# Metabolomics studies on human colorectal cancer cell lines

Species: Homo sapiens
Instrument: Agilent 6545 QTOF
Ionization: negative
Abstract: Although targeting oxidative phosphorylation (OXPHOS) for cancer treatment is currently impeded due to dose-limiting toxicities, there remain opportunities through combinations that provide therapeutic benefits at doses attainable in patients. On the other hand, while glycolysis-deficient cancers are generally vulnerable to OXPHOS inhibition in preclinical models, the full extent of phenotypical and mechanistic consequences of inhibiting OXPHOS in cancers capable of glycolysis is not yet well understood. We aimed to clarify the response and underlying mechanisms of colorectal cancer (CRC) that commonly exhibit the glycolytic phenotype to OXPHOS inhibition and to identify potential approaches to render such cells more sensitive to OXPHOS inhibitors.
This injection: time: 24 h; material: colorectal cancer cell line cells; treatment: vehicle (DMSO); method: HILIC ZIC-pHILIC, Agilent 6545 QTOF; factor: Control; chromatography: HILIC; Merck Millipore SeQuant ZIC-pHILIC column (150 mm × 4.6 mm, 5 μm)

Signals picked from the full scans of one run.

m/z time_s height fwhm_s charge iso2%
108.020 793 2.8e3 20 - -
192.050 794 2.3e3 26 - -
444.996 794 3.2e3 14 - -
283.097 794 2.7e3 20 - -
258.941 794 2.6e3 4 - -
189.033 794 2.2e3 4 - -
152.030 795 3.5e3 22 - -
201.077 795 3.4e3 17 - -
326.032 796 2.9e3 39 - -
283.078 797 4.7e3 28 - -
219.098 797 2.2e3 31 - -
353.101 797 2.1e3 14 - -
258.938 799 2.7e3 7 - -
247.457 799 2.4e3 4 - -
294.903 800 2.3e3 57 - -
560.899 801 8.0e3 10 - -
120.053 801 5.6e3 32 - -
156.950 801 2.3e3 7 - -
174.971 801 2.7e3 19 - -
189.036 801 2.3e3 14 - -
132.938 803 3.0e3 73 - -
267.161 805 2.3e3 9 - -
435.106 806 3.5e3 33 1 -
235.972 806 2.8e3 21 - -
215.056 806 2.3e3 24 - -
204.913 807 3.3e3 78 - -
135.059 807 3.2e3 25 - -
96.990 807 2.6e3 6 - -
418.099 808 3.2e3 8 - -
444.995 808 3.0e3 16 - -
81.046 809 2.6e3 30 - -
156.946 809 2.2e3 12 - -
135.045 811 6.2e3 25 - -
138.942 811 2.7e3 101 - -
247.449 811 2.5e3 3 - -
331.001 811 2.5e3 13 - -
353.101 811 2.3e3 18 - -
243.062 811 2.2e3 24 - -
179.051 812 1.0e4 25 1 -
99.045 812 2.9e3 36 - -
203.101 812 2.5e3 9 - -
180.037 813 4.2e3 24 - -
204.088 815 2.2e3 18 - -
174.971 816 3.4e3 7 - -
235.972 816 2.8e3 7 - -
143.035 817 5.5e3 34 - -
245.004 817 2.1e3 31 - -
115.920 817 5.3e3 162 - -
313.951 818 3.7e3 58 - -
166.054 819 7.6e3 288 - -
544.991 819 2.4e3 22 - -
310.901 820 2.4e3 48 - -
146.082 822 3.1e3 20 - -
115.934 822 3.1e3 51 - -
206.066 823 3.5e3 22 - -
603.986 823 2.3e3 15 - -
132.923 824 5.4e3 72 - -
292.891 824 3.1e3 39 - -
120.053 824 4.8e3 20 - -
325.205 824 2.6e3 49 - -
143.049 825 2.7e3 39 - -
173.082 826 3.7e3 14 - -
208.934 826 2.3e3 45 - -
444.996 826 3.0e3 11 - -
494.993 828 2.5e3 9 - -
560.899 830 1.0e4 39 - -
244.906 831 2.4e3 74 - -
416.111 832 2.6e3 13 - -
430.973 833 2.3e3 57 - -
235.954 834 6.2e3 126 - -
418.098 836 3.1e3 8 - -
320.895 836 2.8e3 89 - -
188.955 836 2.5e3 93 - -
444.996 837 3.0e3 11 - -
159.066 838 6.7e3 27 - -
255.132 838 5.6e3 17 - -
416.111 838 2.5e3 6 - -
149.060 839 6.3e3 22 - -
146.966 839 2.4e3 32 - -
290.037 840 3.9e3 22 - -
469.944 840 2.9e3 289 - -
255.152 840 3.8e3 15 - -
188.939 841 5.7e3 71 - -
120.053 841 5.2e3 8 - -
156.064 841 3.3e3 18 - -
245.003 841 2.2e3 53 - -
277.092 841 2.1e3 26 - -
313.951 842 3.1e3 20 - -
494.993 842 2.4e3 9 - -
159.081 843 3.4e3 26 - -
435.105 844 2.2e3 17 - -
242.102 845 2.2e3 21 - -
122.968 846 5.9e3 160 - -
228.931 846 2.8e3 68 - -
331.000 847 2.9e3 8 - -
113.024 847 2.5e3 10 - -
255.235 849 2.3e3 6 - -
116.929 849 2.3e3 51 - -
326.052 849 2.1e3 19 - -
339.924 850 4.5e3 126 - -
394.997 850 4.1e3 75 - -
253.116 850 3.2e3 11 - -
203.092 850 2.8e3 21 - -
808.117 851 2.5e3 16 - -
154.045 852 2.7e3 5 - -
417.095 855 1.1e4 14 - -
212.023 855 1.0e4 18 - -
494.994 855 2.6e3 18 - -
329.117 855 2.1e3 27 - -
212.041 856 4.7e3 20 - -
177.056 856 2.9e3 25 - -
139.014 856 2.2e3 41 - -
177.040 857 5.3e3 26 - -
444.996 857 3.2e3 17 - -
96.990 857 2.7e3 3 - -
167.071 857 2.6e3 30 - -
418.099 857 2.9e3 14 - -
211.061 857 2.8e3 22 - -
560.899 858 9.7e3 6 - -
154.062 858 2.2e3 10 - -
154.049 859 3.5e3 18 - -
87.009 859 2.6e3 32 - -
251.120 861 6.2e3 20 - -
330.979 861 5.5e3 197 - -
161.057 861 2.8e3 16 - -
175.062 861 2.8e3 13 - -
252.104 862 2.5e3 14 - -
288.020 863 3.8e3 21 - -
162.041 863 4.2e3 22 - -
267.159 863 2.9e3 114 - -
416.112 863 2.5e3 21 - -
603.986 863 2.3e3 6 - -
154.047 864 3.2e3 17 - -
189.032 865 2.4e3 18 - -
175.069 865 2.4e3 10 - -
199.033 865 2.3e3 26 - -
162.057 867 2.1e3 22 - -
173.082 868 4.9e3 16 - -
173.098 869 2.7e3 21 - -
418.076 870 5.2e3 49 - -
154.051 872 3.2e3 9 - -
205.099 872 4.3e3 8 - -
417.095 873 9.8e3 8 - -
243.062 873 3.8e3 24 - -
289.056 873 2.3e3 20 - -
290.087 874 2.8e3 28 - -
603.985 874 2.8e3 11 - -
288.055 876 8.4e3 22 - -
117.019 876 2.7e3 23 - -
418.099 876 2.7e3 7 - -
243.082 876 2.1e3 20 - -
334.991 876 7.0e3 21 - -
96.990 876 2.7e3 5 - -
333.994 877 2.2e3 21 - -
435.106 878 2.1e3 7 - -
308.994 878 5.4e3 20 - -
75.009 878 3.5e3 22 - -
75.020 878 2.1e3 22 - -
136.033 879 1.1e4 21 - -
120.053 879 5.2e3 67 - -
308.012 879 3.2e3 32 - -
313.951 879 2.3e3 19 - -
239.021 880 8.3e3 22 - -
137.034 880 3.5e3 16 - -
309.014 880 2.9e3 21 - -
112.022 880 3.4e3 24 - -
238.025 880 2.7e3 23 - -
265.044 882 2.8e3 21 - -
315.984 882 2.2e3 16 - -
240.006 882 2.5e3 13 - -
203.053 882 2.4e3 9 - -
316.980 883 5.8e3 21 - -
242.059 884 2.3e3 32 - -
405.104 884 5.3e3 22 - -
238.007 884 5.1e3 21 - -
418.098 884 3.1e3 11 - -
427.085 884 2.8e3 19 - -
303.057 885 2.5e3 8 - -
202.066 886 7.3e3 27 - -
163.040 887 6.2e3 24 - -
399.095 887 6.2e3 18 - -
399.118 887 3.5e3 12 1 -
163.056 887 3.4e3 24 - -
405.128 887 2.7e3 8 - -
93.035 887 2.6e3 21 - -
218.022 887 2.6e3 29 - -
168.039 888 3.8e3 9 - -
161.045 888 2.8e3 33 - -
305.044 888 3.5e3 30 - -
140.071 888 3.1e3 28 - -
129.033 889 1.1e4 28 - -
560.898 889 8.1e3 7 - -
341.192 889 2.5e3 8 - -
112.016 890 2.9e3 27 - -
394.997 890 4.0e3 22 - -
421.077 890 3.4e3 22 - -
148.040 890 3.3e3 20 - -
572.105 890 2.2e3 3 - -
355.054 891 4.8e3 17 - -
416.110 891 3.0e3 9 - -
